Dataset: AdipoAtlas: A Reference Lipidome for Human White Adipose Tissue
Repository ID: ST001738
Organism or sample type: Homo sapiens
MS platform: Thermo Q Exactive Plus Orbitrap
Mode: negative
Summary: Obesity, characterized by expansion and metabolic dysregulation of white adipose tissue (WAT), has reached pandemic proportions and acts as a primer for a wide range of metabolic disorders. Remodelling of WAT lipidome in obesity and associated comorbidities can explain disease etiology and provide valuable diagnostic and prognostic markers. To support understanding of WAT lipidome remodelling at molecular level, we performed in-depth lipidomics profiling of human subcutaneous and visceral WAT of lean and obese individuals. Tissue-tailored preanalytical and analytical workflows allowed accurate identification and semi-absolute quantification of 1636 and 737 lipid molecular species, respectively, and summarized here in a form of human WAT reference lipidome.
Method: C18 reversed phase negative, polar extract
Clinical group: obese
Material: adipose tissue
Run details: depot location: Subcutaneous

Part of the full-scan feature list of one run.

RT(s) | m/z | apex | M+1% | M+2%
607 | 488.413 | 1.8e5 | - | -
607 | 560.326 | 7.5e4 | - | -
607 | 489.378 | 5.3e4 | - | -
607 | 525.312 | 5.1e4 | - | -
607 | 794.609 | 4.6e4 | - | -
607 | 488.361 | 3.5e4 | - | -
608 | 143.071 | 6.0e4 | - | -
608 | 504.363 | 2.5e5 | 36 | 9
608 | 101.934 | 1.5e5 | - | -
608 | 503.367 | 5.8e4 | 35 | -
608 | 909.745 | 5.5e4 | 41 | -
608 | 582.404 | 5.1e4 | - | -
608 | 488.746 | 4.4e4 | - | -
608 | 538.378 | 4.0e4 | - | -
608 | 242.176 | 3.5e4 | - | -
609 | 556.383 | 2.8e5 | 34 | -
609 | 159.975 | 2.3e5 | - | -
609 | 893.773 | 2.0e5 | 64 | 28
609 | 724.646 | 2.0e5 | 55 | 20
609 | 122.101 | 1.1e5 | - | -
609 | 159.939 | 1.0e5 | - | -
609 | 117.019 | 8.3e4 | - | -
609 | 558.359 | 7.3e4 | 46 | -
609 | 136.872 | 6.9e4 | - | -
609 | 379.147 | 5.0e4 | - | -
609 | 938.698 | 5.0e4 | - | -
609 | 418.227 | 4.3e4 | - | -
609 | 514.391 | 3.8e4 | - | -
609 | 172.958 | 3.8e4 | - | -
609 | 114.934 | 3.7e4 | - | -
609 | 164.947 | 9.5e4 | - | -
609 | 531.382 | 9.1e4 | 40 | -
609 | 510.433 | 4.6e4 | - | -
609 | 434.173 | 4.1e4 | - | -
609 | 535.377 | 3.8e4 | - | -
609 | 281.256 | 3.6e4 | - | -
610 | 134.866 | 1.2e6 | - | -
610 | 100.905 | 2.0e5 | - | -
610 | 156.981 | 1.1e5 | - | -
610 | 540.357 | 5.8e4 | - | -
610 | 232.935 | 3.9e4 | - | -
611 | 102.902 | 9.0e4 | - | -
611 | 488.420 | 8.4e4 | - | -
611 | 488.043 | 4.2e4 | - | -
611 | 537.377 | 4.0e4 | - | -
611 | 209.095 | 3.6e4 | - | -
611 | 325.184 | 3.5e4 | - | -
611 | 100.933 | 9.4e5 | - | -
611 | 117.929 | 9.0e4 | - | -
611 | 480.197 | 7.4e4 | - | -
611 | 161.935 | 4.3e4 | - | -
611 | 630.326 | 4.3e4 | - | -
611 | 457.163 | 3.7e4 | - | -
612 | 395.229 | 2.0e5 | 24 | 19
612 | 171.066 | 8.4e4 | - | -
612 | 506.359 | 8.3e4 | 33 | -
612 | 102.932 | 5.3e4 | - | -
612 | 541.164 | 4.2e4 | - | -
612 | 231.931 | 4.6e5 | - | -
612 | 139.007 | 3.2e5 | - | -
612 | 187.942 | 2.1e5 | - | -
612 | 467.390 | 2.0e5 | - | -
612 | 615.168 | 1.6e5 | - | -
612 | 488.380 | 1.6e5 | - | -
612 | 482.370 | 1.4e5 | - | -
612 | 468.182 | 1.2e5 | - | -
612 | 128.035 | 7.9e4 | - | -
612 | 892.777 | 7.4e4 | - | -
612 | 449.364 | 7.1e4 | 31 | -
612 | 204.124 | 6.0e4 | - | -
612 | 159.887 | 5.9e4 | - | -
612 | 541.307 | 5.6e4 | - | -
612 | 299.919 | 5.3e4 | - | -
612 | 512.393 | 4.7e4 | 51 | -
612 | 496.381 | 4.2e4 | - | -
612 | 124.991 | 3.7e4 | - | -
612 | 582.880 | 3.6e4 | - | -
613 | 115.921 | 1.1e6 | - | -
613 | 468.386 | 7.3e5 | 26 | 6
613 | 479.194 | 3.2e5 | - | -
613 | 547.181 | 2.1e5 | - | -
613 | 646.427 | 2.0e5 | 47 | 13
613 | 283.255 | 1.7e5 | - | -
613 | 381.174 | 1.2e5 | 23 | -
613 | 621.185 | 1.2e5 | - | -
613 | 536.373 | 1.1e5 | - | -
613 | 293.176 | 1.1e5 | - | -
613 | 389.176 | 1.0e5 | 22 | 63
613 | 683.156 | 8.4e4 | 28 | -
613 | 587.312 | 7.4e4 | 33 | -
613 | 265.148 | 6.2e4 | - | -
613 | 464.219 | 5.1e4 | - | -
613 | 851.419 | 4.9e4 | - | -
613 | 345.186 | 4.4e4 | - | -
613 | 495.166 | 3.6e4 | - | -
613 | 411.206 | 4.6e5 | - | -
613 | 186.929 | 2.7e5 | - | -
613 | 108.935 | 1.7e5 | - | -
613 | 417.223 | 1.6e5 | - | -
613 | 485.211 | 1.0e5 | - | -
